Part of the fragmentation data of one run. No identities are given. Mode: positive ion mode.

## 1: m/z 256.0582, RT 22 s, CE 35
165.1385 9;
166.9746 19;
193.1333 100;
212.0323 32;
212.1279 8;
221.1287 6;
239.1388 60

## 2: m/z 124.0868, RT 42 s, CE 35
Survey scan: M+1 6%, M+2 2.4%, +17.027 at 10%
83.0607 4;
124.0869 100

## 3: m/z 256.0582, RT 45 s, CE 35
89.0598 5;
165.1388 6;
166.9747 20;
193.1334 100;
212.0324 36;
212.1285 8;
239.1388 66

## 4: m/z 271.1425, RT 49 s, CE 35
60.0563 5;
212.0948 100

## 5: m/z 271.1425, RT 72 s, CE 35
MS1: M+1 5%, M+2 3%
60.0563 5;
212.0948 100

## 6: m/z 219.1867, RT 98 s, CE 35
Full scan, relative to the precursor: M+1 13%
219.1021 1;
219.1414 1;
219.1868 100;
219.2219 1

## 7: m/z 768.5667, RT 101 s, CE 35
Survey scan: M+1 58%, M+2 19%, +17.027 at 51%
57.0706 4;
184.0731 16;
263.0460 15;
319.1088 63;
375.1711 100

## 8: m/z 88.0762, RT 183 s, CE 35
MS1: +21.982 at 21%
59.2470 9;
65.3820 11;
66.7270 11;
69.4644 10;
72.0814 100;
75.8408 10

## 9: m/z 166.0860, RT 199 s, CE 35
108.0448 26;
120.0806 100;
124.0870 73;
166.0863 39

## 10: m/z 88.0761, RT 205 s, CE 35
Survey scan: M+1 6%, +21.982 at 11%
52.6957 12;
72.0813 100;
73.0547 12;
74.4602 11;
75.3921 12;
80.5332 11

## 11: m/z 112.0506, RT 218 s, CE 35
95.0607 100;
112.0508 63

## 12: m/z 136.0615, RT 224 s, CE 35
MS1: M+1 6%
119.0349 1;
136.0617 100

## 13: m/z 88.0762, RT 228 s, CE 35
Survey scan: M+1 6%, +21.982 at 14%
55.2756 11;
72.0815 100

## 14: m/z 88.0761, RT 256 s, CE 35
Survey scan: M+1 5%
60.0632 10;
62.7861 9;
70.0658 19;
72.0814 100

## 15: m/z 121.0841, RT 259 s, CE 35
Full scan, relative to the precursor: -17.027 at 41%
63.9694 32;
68.8924 29;
100.0248 100;
118.0353 95

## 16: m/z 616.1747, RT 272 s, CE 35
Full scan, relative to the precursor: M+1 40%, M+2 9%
61.9067 6;
498.1487 7;
557.1629 100;
616.1757 39

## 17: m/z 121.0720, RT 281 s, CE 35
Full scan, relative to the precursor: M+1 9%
60.0063 26;
60.0358 22;
80.0502 41;
100.0249 97;
118.0352 100

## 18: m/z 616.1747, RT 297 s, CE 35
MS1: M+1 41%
61.9066 6;
498.1482 8;
557.1629 100;
616.1757 39

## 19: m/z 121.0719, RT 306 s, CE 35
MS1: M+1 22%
52.5841 17;
63.1771 24;
84.1912 19;
100.0249 100;
118.0349 100

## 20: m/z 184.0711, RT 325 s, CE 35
104.1072 45;
110.0718 100;
139.1364 24;
156.0770 93;
184.0741 73

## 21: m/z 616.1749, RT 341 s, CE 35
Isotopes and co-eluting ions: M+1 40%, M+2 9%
61.9068 6;
498.1496 8;
557.1631 100;
616.1760 42

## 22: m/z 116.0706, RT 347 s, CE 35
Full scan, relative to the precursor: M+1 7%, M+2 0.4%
70.0657 100;
116.0708 47

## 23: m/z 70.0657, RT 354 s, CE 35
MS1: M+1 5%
68.0502 2;
70.0658 100

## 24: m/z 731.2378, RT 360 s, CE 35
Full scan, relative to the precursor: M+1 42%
557.1630 46;
616.1757 100

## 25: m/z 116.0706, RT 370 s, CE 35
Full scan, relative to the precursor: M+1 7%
70.0658 100;
116.0708 48

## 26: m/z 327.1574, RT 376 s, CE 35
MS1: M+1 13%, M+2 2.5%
212.0948 100

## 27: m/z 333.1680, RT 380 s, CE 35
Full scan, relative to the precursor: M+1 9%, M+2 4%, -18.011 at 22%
212.0948 100

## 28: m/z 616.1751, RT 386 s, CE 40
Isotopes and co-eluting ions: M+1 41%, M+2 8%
61.9072 5;
498.1505 28;
557.1630 100;
616.1748 9

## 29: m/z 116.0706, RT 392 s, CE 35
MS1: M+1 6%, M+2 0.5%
70.0658 100;
116.0708 49

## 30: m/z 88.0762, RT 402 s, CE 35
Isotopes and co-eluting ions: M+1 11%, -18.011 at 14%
50.6693 9;
72.0814 100;
76.1233 13

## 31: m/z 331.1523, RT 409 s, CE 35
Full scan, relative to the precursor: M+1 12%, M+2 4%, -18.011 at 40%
212.0949 100

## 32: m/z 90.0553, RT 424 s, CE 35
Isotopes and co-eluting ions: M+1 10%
55.0288 3;
72.0814 17;
90.0554 100

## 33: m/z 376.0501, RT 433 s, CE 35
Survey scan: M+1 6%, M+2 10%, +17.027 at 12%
126.0220 100

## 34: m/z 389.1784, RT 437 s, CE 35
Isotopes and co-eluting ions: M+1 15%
104.1073 100;
124.9998 5;
184.0731 6;
258.1098 43

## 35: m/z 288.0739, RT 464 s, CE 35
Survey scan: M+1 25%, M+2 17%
85.0289 16;
97.0288 21;
103.0393 6;
108.0117 8;
126.0220 100;
127.0390 7;
138.0218 33;
143.0574 6;
168.0323 60;
180.0321 4;
192.0323 7;
204.0324 17;
234.0429 9;
252.0535 26;
270.0635 6

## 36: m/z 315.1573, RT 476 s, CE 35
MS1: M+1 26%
184.0736 5;
212.0948 100

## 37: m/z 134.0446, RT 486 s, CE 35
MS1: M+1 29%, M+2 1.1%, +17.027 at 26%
74.0243 100;
88.0398 87;
116.0344 15;
134.0447 11

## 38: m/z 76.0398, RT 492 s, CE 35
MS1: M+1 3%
50.0223 3;
52.3688 3;
53.6019 3;
76.0399 100

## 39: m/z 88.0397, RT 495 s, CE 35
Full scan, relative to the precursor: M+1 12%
69.8530 8;
71.1265 9;
72.0814 100;
79.8616 9

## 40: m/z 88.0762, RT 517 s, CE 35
52.7907 10;
63.5569 10;
63.7462 10;
65.8947 12;
72.0815 100

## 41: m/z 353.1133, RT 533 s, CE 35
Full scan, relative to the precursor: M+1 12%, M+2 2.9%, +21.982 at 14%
212.0949 100

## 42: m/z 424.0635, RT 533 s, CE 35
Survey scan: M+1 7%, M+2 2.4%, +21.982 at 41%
142.0263 100

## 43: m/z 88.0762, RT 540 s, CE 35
50.3329 11;
64.7537 10;
69.8531 12;
72.0815 100

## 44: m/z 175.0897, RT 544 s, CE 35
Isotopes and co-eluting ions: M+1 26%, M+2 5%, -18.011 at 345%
112.0749 48;
131.0345 51;
145.0006 50;
158.0823 77;
159.0759 100

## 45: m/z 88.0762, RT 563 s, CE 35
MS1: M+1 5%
64.7385 12;
70.0658 15;
72.0815 100;
73.0655 16

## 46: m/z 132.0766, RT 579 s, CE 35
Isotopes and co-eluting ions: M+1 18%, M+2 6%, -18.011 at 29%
86.0607 39;
86.0972 88;
90.0553 100;
114.0553 30;
132.0770 95

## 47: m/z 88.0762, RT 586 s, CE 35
53.9889 10;
72.0814 100

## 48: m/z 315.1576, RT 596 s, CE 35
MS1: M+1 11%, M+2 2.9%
212.0949 100

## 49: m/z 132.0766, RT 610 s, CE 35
86.0608 56;
86.0972 96;
90.0557 100;
115.0948 27;
132.0766 62

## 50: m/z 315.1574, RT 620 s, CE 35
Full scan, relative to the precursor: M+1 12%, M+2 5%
212.0947 100

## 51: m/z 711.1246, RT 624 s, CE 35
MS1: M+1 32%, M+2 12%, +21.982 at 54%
130.0498 13;
131.0453 8;
155.0816 5;
177.0327 50;
179.0482 12;
199.0712 11;
209.0041 13;
211.0207 19;
231.0431 100;
235.0203 34;
265.0312 8;
288.0638 11;
355.0732 26

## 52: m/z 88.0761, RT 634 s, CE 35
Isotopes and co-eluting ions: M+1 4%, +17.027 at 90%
52.6009 11;
52.8471 11;
72.0815 100;
72.2195 13;
86.4651 15

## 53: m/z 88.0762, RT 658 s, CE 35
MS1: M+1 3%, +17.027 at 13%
55.5501 11;
65.8077 12;
65.9644 11;
65.9926 12;
72.0813 100

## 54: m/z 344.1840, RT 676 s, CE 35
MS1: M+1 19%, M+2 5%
212.0949 100

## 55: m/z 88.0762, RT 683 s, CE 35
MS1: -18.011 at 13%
69.0136 14;
72.0814 100;
73.0851 17

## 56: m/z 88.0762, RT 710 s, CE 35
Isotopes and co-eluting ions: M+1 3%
54.1191 14;
61.7576 16;
64.9077 16;
72.0815 100

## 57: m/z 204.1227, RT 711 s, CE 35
111.0809 29;
113.0592 28;
136.9507 100;
146.9254 28;
162.9294 35;
169.0866 45;
180.9390 35

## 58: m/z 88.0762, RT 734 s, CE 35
51.9706 12;
72.0814 100;
75.2941 14;
79.3860 12;
82.3425 12

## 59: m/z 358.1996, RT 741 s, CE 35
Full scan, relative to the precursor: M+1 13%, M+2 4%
212.0949 100

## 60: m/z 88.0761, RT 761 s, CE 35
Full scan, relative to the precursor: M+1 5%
55.6432 10;
59.3548 11;
68.0142 12;
71.1176 12;
72.0814 100;
80.9959 12

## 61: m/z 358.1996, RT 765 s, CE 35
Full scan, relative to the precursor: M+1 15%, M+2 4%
212.0949 100

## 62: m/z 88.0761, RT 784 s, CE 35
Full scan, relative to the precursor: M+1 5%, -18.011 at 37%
52.2117 13;
52.2371 12;
72.0814 100;
80.1699 16;
84.0544 14

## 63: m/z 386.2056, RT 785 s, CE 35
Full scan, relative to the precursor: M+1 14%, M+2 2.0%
116.0712 5;
158.0928 5;
175.1189 100;
212.0948 80

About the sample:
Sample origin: Mus musculus
Acquired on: Thermo Q Exactive Orbitrap
Health: diabetic pregnancy (hyperglycemic)
Material: fetal heart
Time: embryonic day 12
Treatment: 13C-glucose infusion of dam for 3 hours
Genotype: Akita diabetic dam
Data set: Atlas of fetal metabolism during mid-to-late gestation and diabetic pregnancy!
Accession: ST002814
